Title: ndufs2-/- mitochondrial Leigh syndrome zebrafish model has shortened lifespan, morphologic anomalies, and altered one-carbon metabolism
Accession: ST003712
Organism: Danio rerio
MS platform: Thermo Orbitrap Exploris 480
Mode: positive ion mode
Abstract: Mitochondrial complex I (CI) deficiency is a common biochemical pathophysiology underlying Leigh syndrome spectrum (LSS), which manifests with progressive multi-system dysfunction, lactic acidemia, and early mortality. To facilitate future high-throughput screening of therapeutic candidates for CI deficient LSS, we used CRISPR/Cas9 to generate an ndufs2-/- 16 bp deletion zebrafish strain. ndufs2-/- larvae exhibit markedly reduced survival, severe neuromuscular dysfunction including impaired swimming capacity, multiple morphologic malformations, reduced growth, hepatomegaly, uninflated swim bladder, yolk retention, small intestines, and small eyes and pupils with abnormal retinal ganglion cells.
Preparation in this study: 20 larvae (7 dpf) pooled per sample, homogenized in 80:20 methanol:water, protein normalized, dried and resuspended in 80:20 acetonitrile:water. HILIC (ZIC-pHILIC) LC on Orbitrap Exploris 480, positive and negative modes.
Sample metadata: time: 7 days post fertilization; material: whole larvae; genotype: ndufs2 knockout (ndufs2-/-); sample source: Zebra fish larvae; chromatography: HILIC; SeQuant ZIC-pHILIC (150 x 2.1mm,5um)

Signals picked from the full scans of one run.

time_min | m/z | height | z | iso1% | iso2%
7.20 | 343.235 | 1.1e6 | 1 | 16 | -
7.20 | 340.199 | 1.1e6 | 1 | 15 | -
7.20 | 134.081 | 9.9e5 | 1 | 8 | -
7.20 | 350.102 | 5.6e5 | - | - | -
7.20 | 198.089 | 3.1e5 | - | - | -
7.20 | 312.142 | 2.9e5 | - | - | -
7.20 | 200.049 | 2.7e5 | - | - | -
7.20 | 263.161 | 2.1e5 | - | - | -
7.20 | 343.162 | 2.0e5 | - | - | -
7.20 | 371.114 | 1.8e5 | - | - | -
7.20 | 292.039 | 1.7e5 | - | - | -
7.20 | 299.056 | 1.5e5 | - | - | -
7.20 | 270.149 | 1.5e5 | - | - | -
7.20 | 294.049 | 1.4e5 | - | - | -
7.20 | 372.084 | 1.1e5 | - | - | -
7.20 | 244.075 | 9.4e4 | - | - | -
7.20 | 264.108 | 9.0e4 | - | - | -
7.23 | 132.077 | 1.7e6 | - | - | -
7.23 | 166.053 | 1.6e6 | 1 | 6 | 5
7.23 | 314.027 | 1.5e6 | 1 | 11 | 8
7.23 | 567.108 | 4.6e5 | 1 | 19 | -
7.23 | 458.225 | 4.1e5 | - | - | -
7.23 | 808.148 | 3.1e5 | - | - | -
7.23 | 589.090 | 2.7e5 | - | - | -
7.23 | 210.134 | 2.4e5 | - | - | -
7.23 | 162.043 | 1.9e5 | - | - | -
7.23 | 480.207 | 1.7e5 | - | - | -
7.23 | 298.097 | 1.7e5 | - | - | -
7.23 | 270.120 | 1.6e5 | - | - | -
7.23 | 824.122 | 1.0e5 | - | - | -
7.23 | 177.168 | 9.2e4 | - | - | -
7.25 | 261.145 | 7.6e5 | 1 | 14 | -
7.25 | 383.149 | 6.7e5 | 1 | 17 | -
7.25 | 421.105 | 5.8e5 | - | - | -
7.25 | 405.131 | 5.0e5 | - | - | -
7.25 | 330.001 | 4.3e5 | - | - | -
7.25 | 441.156 | 4.1e5 | 1 | 19 | -
7.25 | 247.140 | 3.7e5 | - | - | -
7.25 | 573.116 | 1.7e5 | - | - | -
7.25 | 147.023 | 1.3e5 | - | - | -
7.25 | 149.027 | 1.3e5 | - | - | -
7.25 | 274.275 | 1.1e5 | - | - | -
7.25 | 155.088 | 9.4e4 | - | - | -
7.25 | 190.108 | 8.5e4 | - | - | -
7.27 | 273.123 | 7.6e5 | - | - | -
7.27 | 289.097 | 4.3e5 | - | - | -
7.27 | 250.145 | 4.1e5 | - | - | -
7.27 | 156.041 | 3.8e5 | - | - | -
7.27 | 244.130 | 1.7e5 | - | - | -
7.27 | 148.061 | 1.6e5 | - | - | -
7.27 | 117.114 | 1.6e5 | - | - | -
7.27 | 230.141 | 9.0e4 | - | - | -
7.30 | 247.129 | 1.6e6 | 1 | 12 | -
7.30 | 231.145 | 7.2e5 | - | - | -
7.30 | 204.072 | 5.4e5 | - | - | -
7.30 | 213.099 | 4.1e5 | - | - | -
7.30 | 265.125 | 3.2e5 | - | - | -
7.30 | 228.233 | 1.5e5 | - | - | -
7.30 | 214.091 | 1.1e5 | - | - | -
7.30 | 760.911 | 1.0e5 | - | - | -
7.32 | 246.111 | 8.4e5 | - | - | -
7.32 | 176.041 | 4.6e5 | - | - | -
7.32 | 230.090 | 2.8e5 | - | - | -
7.32 | 303.167 | 2.1e5 | - | - | -
7.32 | 186.100 | 1.6e5 | - | - | -
7.32 | 175.090 | 8.5e4 | - | - | -
7.34 | 285.129 | 1.1e6 | - | - | -
7.34 | 136.048 | 9.4e5 | - | - | -
7.34 | 233.167 | 5.7e5 | - | - | -
7.34 | 374.173 | 3.0e5 | - | - | -
7.34 | 149.137 | 1.9e5 | - | - | -
7.37 | 247.120 | 6.5e5 | - | - | -
7.37 | 245.118 | 6.3e5 | - | - | -
7.37 | 376.183 | 5.8e5 | - | - | -
7.37 | 1161.904 | 5.6e5 | - | - | -
7.37 | 1161.804 | 5.4e5 | - | - | -
7.37 | 172.031 | 3.0e5 | - | - | -
7.37 | 87.044 | 2.7e5 | - | - | -
7.39 | 148.078 | 1.1e6 | - | - | -
7.39 | 416.198 | 4.9e5 | - | - | -
7.39 | 824.384 | 4.7e5 | - | - | -
7.39 | 87.079 | 3.5e5 | - | - | -
7.39 | 343.165 | 3.1e5 | - | - | -
7.39 | 179.064 | 2.1e5 | - | - | -
7.39 | 432.172 | 1.8e5 | - | - | -
7.41 | 656.355 | 8.1e5 | 1 | 21 | -
7.41 | 861.343 | 5.4e5 | - | - | -
7.41 | 1123.482 | 3.8e5 | - | - | -
7.44 | 389.180 | 1.5e6 | - | - | -
7.44 | 191.103 | 9.7e5 | - | - | -
7.44 | 787.425 | 7.9e5 | - | - | -
7.44 | 131.082 | 6.1e5 | - | - | -
7.44 | 955.454 | 5.6e5 | - | - | -
7.44 | 245.110 | 4.6e5 | - | - | -
7.44 | 184.074 | 3.7e5 | - | - | -
7.44 | 246.120 | 2.2e5 | - | - | -
7.44 | 526.284 | 1.8e5 | - | - | -
7.46 | 249.156 | 9.2e5 | - | - | -
7.46 | 226.776 | 5.6e5 | - | - | -
7.46 | 247.058 | 4.4e5 | - | - | -
